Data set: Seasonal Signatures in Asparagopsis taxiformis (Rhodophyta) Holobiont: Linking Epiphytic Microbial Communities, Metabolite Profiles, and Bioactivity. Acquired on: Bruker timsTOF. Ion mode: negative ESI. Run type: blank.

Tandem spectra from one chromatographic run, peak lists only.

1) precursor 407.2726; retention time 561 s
389.255: 1000; 390.256: 328; 391.237: 79; 152.970: 69; 389.287: 56; 389.226: 47

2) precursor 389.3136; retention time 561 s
330.294: 1000; 329.287: 732

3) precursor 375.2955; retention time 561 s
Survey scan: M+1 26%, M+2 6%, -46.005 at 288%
329.283: 1000

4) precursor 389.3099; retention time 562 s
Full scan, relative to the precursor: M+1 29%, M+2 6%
329.289: 1000

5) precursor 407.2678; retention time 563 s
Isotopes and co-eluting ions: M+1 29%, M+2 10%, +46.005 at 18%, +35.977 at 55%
389.254: 1000; 390.257: 358; 407.266: 296; 152.969: 47; 391.255: 47; 391.235: 42

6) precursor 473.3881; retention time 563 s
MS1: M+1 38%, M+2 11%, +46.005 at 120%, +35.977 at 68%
473.384: 1000; 219.089: 122; 457.353: 111; 458.362: 89; 387.270: 80

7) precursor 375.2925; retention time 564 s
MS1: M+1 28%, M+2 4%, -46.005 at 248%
375.038: 1000

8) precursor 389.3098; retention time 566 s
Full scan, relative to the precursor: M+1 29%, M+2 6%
329.290: 1000

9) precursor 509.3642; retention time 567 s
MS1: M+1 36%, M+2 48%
126.905: 1000; 269.250: 933

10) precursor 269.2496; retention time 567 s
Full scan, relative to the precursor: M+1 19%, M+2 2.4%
269.249: 1000

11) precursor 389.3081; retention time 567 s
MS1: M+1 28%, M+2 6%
329.289: 1000

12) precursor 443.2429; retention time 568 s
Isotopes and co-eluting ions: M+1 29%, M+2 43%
112.987: 1000

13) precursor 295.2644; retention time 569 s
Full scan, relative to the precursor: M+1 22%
295.265: 1000

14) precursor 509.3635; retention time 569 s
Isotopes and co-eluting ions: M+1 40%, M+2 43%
329.285: 1000; 433.267: 1000

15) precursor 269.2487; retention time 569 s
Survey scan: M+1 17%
269.249: 1000

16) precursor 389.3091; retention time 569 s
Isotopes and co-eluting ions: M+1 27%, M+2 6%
329.287: 1000

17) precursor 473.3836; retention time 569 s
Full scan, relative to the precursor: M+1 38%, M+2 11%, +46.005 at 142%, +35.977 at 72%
473.385: 1000; 457.355: 142

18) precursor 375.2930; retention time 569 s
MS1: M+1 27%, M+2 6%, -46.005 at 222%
323.208: 1000

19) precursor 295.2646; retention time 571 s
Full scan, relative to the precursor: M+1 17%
295.263: 1000

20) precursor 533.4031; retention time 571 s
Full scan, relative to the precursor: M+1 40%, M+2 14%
473.386: 1000; 474.389: 325; 126.905: 154; 475.385: 83; 219.084: 40; 465.220: 36

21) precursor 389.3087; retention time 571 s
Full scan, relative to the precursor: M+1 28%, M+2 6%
329.286: 1000

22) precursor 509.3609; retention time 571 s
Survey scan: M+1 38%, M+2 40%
509.258: 1000

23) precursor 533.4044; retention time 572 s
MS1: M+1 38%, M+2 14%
473.386: 1000; 474.391: 198; 126.907: 81; 475.381: 68; 387.276: 40; 219.088: 36

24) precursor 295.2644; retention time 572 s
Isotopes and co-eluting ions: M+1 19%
295.263: 1000

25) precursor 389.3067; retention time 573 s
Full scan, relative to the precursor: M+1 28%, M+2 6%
329.291: 1000

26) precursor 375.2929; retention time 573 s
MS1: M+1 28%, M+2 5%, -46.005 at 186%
279.228: 1000

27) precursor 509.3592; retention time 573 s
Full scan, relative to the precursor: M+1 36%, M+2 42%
433.260: 1000

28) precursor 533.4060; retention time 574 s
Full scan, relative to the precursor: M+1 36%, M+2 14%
473.386: 1000; 474.387: 350; 126.905: 81; 475.391: 71; 288.821: 43; 457.352: 37; 473.933: 27; 473.943: 26

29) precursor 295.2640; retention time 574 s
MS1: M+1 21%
295.267: 1000

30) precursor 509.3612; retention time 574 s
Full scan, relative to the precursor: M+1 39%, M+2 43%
363.184: 1000; 434.262: 895

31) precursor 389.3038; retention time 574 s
329.287: 1000

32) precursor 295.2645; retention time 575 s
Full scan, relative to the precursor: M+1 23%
295.265: 1000; 171.095: 28

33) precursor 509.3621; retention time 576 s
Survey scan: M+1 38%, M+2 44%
433.258: 1000

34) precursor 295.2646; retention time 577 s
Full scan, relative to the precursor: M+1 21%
295.264: 1000; 294.427: 21

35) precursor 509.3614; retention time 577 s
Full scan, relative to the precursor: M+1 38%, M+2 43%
433.260: 1000

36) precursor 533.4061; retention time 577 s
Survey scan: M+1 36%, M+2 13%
473.385: 1000; 474.389: 215; 126.904: 139; 475.389: 90

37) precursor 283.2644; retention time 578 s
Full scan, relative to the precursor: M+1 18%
283.262: 1000; 283.251: 219

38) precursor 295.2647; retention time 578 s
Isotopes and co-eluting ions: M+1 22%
295.265: 1000

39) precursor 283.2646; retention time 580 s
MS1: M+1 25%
283.266: 1000; 282.250: 692

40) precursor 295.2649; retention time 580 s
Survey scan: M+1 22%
295.265: 1000
